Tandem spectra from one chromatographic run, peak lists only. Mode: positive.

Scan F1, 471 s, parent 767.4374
767.4356 : 100

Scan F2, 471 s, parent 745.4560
55.0490 : 79
73.9975 : 82
77.0773 : 100
82.0222 : 87
99.8806 : 82
100.9985 : 99
125.8464 : 88
133.0547 : 83
149.1945 : 82
252.8518 : 80
266.8515 : 77
408.9972 : 87
626.6724 : 86

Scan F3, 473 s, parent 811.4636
104.1060 : 1
811.4626 : 100

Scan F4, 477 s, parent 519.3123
518.2620 : 11
519.3115 : 100

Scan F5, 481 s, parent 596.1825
62.0598 : 11
111.1159 : 5
155.0095 : 8
184.0720 : 8
217.1935 : 14
235.2038 : 27
271.2258 : 13
278.2461 : 8
309.2406 : 100
327.2506 : 34

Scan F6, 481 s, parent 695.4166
89.0594 : 1
533.2677 : 1
695.4165 : 100

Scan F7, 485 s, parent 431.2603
287.1451 : 3
431.2586 : 100

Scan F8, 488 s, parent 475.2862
331.1708 : 2
475.2828 : 100

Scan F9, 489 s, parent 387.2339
95.0852 : 2
121.1003 : 3
133.1008 : 3
145.1004 : 2
149.0951 : 3
231.0256 : 2
268.2616 : 5
281.1520 : 2
309.1455 : 3
313.1044 : 4
327.1559 : 3
327.1939 : 3
331.1135 : 6
341.2062 : 4
351.1923 : 2
355.1212 : 4
355.1513 : 4
355.1892 : 5
369.1656 : 3
369.2034 : 5
369.2399 : 4
387.2343 : 100

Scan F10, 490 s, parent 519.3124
375.1968 : 2
519.3085 : 100

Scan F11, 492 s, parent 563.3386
562.3244 : 21
563.3320 : 100

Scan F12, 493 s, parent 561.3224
561.3215 : 100

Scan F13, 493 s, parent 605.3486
605.3468 : 100

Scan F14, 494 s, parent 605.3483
605.3475 : 100

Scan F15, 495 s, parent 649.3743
649.3730 : 100

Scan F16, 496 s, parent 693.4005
693.3986 : 100

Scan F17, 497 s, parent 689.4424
689.4406 : 100
689.5425 : 3
689.5881 : 3

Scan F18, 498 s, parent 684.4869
126.2809 : 26
282.3353 : 30
323.2558 : 100

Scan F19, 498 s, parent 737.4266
736.4767 : 19
737.4237 : 100

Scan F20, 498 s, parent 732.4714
53.0681 : 41
70.0488 : 46
121.1396 : 40
154.0096 : 39
162.9848 : 39
169.9193 : 37
174.8211 : 39
185.0293 : 42
254.2319 : 39
276.1460 : 41
419.2212 : 100
646.8279 : 40
728.7309 : 41

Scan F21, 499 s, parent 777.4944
463.2473 : 1
777.4919 : 100

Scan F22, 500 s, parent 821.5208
507.2708 : 1
821.5179 : 100

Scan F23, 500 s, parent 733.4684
419.2219 : 1
733.4664 : 100

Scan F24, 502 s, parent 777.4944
777.4919 : 100
777.6141 : 3
777.6676 : 3

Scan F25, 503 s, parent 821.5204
821.5182 : 100
821.6487 : 3
821.7108 : 4

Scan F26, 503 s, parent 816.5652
59.8962 : 30
61.9505 : 28
78.8978 : 29
104.1065 : 100
121.0592 : 33
123.9751 : 28
150.1122 : 31
284.0667 : 49
288.0397 : 30
524.3167 : 79
786.6227 : 30
800.5358 : 31
803.7606 : 38

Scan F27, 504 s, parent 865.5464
200.1273 : 2
239.2034 : 1
375.1998 : 1
488.6832 : 1
765.8356 : 1
825.3737 : 1
865.5445 : 100

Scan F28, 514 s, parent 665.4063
86.0954 : 1
104.1060 : 1
124.9989 : 1
184.0722 : 25
521.2896 : 4
522.2922 : 1
665.4045 : 100

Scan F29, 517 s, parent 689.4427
375.1960 : 1
503.2740 : 1
575.3309 : 1
689.4404 : 100

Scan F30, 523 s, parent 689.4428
479.2440 : 2
480.2470 : 3
615.0709 : 1
689.4401 : 100

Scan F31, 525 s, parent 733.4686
184.0723 : 1
419.2205 : 1
435.2147 : 1
437.2302 : 1
523.2686 : 3
524.2689 : 1
733.4663 : 100

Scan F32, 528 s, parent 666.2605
62.9810 : 2
86.0961 : 5
104.1062 : 45
105.9412 : 2
130.9230 : 2
153.8844 : 2
184.0722 : 100
209.1472 : 3
234.0229 : 3
258.1071 : 2
275.0965 : 3
358.2436 : 3
390.2660 : 2
401.0181 : 2
420.6841 : 2
430.6706 : 2
493.2585 : 4
504.0051 : 2
517.2583 : 2
520.3364 : 7
538.3445 : 6
644.6839 : 3

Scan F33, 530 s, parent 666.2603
86.0957 : 4
104.1062 : 41
105.1094 : 3
184.0722 : 100
185.0758 : 7
520.3367 : 4
521.3401 : 3
538.3478 : 2

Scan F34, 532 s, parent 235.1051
111.0529 : 22
151.0382 : 56
152.0415 : 2
235.1050 : 100

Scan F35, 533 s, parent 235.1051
111.0529 : 18
151.0382 : 47
152.0415 : 2
235.1049 : 100

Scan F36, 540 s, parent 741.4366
359.1769 : 1
393.2054 : 3
437.2302 : 1
455.1622 : 3
499.1856 : 1
502.8955 : 1
741.4340 : 100

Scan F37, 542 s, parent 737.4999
737.4976 : 100

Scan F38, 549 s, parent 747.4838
83.0443 : 1
435.2167 : 1
621.3445 : 1
713.4424 : 1
717.4592 : 1
747.4885 : 100

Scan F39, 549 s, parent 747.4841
435.2145 : 1
717.4562 : 1
747.4847 : 100

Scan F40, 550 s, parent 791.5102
184.0721 : 1
479.2426 : 2
757.4667 : 2
791.5079 : 100

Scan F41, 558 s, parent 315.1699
114.9605 : 3
116.9731 : 1
153.1013 : 3
154.1076 : 35
170.0846 : 67
181.0856 : 2
186.1638 : 3
283.1128 : 2
315.1691 : 100

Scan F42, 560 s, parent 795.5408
795.5389 : 100
795.7211 : 3

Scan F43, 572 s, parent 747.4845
303.1070 : 1
355.2771 : 1
435.2194 : 2
436.2204 : 1
470.7832 : 1
605.3435 : 1
693.5161 : 1
747.4819 : 100

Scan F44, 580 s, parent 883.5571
883.5548 : 100
883.7029 : 4
883.7682 : 3

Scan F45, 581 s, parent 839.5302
839.5283 : 100
839.6624 : 5
839.7277 : 4

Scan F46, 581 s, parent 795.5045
795.5020 : 100

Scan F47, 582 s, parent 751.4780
751.4758 : 100

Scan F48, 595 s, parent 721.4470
521.2875 : 100
522.2874 : 84

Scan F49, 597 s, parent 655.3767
323.0852 : 5
367.1107 : 14
368.1159 : 2
411.1369 : 6
443.3315 : 2
455.1625 : 55
456.1656 : 12
469.3472 : 3
487.3578 : 6
488.3608 : 2
513.3729 : 12
514.3756 : 5
527.3519 : 2
528.3548 : 4
531.3817 : 4
549.3119 : 3
557.3976 : 3
575.4092 : 83
576.4127 : 41
637.3654 : 8
638.3680 : 5
655.3749 : 100

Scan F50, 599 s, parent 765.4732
125.9190 : 66
171.9643 : 56
195.2456 : 100
231.9853 : 78
250.8477 : 67
255.9085 : 68
320.3367 : 69
367.2693 : 60
376.7270 : 68
402.2911 : 58
504.4340 : 68
517.2109 : 64
663.4525 : 100
692.9409 : 62

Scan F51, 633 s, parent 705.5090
705.5074 : 100

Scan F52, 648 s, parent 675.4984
675.4972 : 100

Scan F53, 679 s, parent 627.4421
627.4401 : 100

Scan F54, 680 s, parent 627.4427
626.4241 : 1
627.4398 : 100

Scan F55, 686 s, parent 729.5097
529.3314 : 1
729.5078 : 100

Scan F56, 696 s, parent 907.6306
53.0677 : 1
61.9157 : 1
149.9944 : 1
151.8952 : 1
187.8427 : 1
196.0217 : 1
228.8983 : 1
229.1436 : 2
250.9728 : 1
311.2949 : 1
323.2565 : 1
337.3099 : 2
368.8683 : 1
907.6269 : 100

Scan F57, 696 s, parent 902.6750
131.0993 : 82
135.0552 : 74
203.0354 : 92
226.9091 : 79
235.0880 : 83
240.0107 : 79
333.1526 : 81
383.3305 : 74
396.1047 : 78
520.9680 : 91
580.3063 : 89
620.2592 : 100
818.2808 : 86
829.4791 : 85

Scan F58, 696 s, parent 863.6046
863.6015 : 100
863.8087 : 3

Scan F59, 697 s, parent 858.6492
67.9077 : 92
83.9492 : 78
102.9606 : 88
103.1316 : 84
119.0242 : 92
124.0394 : 95
141.1121 : 100
142.1264 : 81
163.0554 : 91
163.1911 : 84
171.7972 : 85
208.0858 : 90
214.8053 : 80
236.7842 : 85
838.1920 : 87
847.9406 : 100

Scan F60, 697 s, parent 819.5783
817.5465 : 1
819.5752 : 100

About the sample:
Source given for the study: environmental samples
Acquired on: LTQ Orbitrap Elite
Material: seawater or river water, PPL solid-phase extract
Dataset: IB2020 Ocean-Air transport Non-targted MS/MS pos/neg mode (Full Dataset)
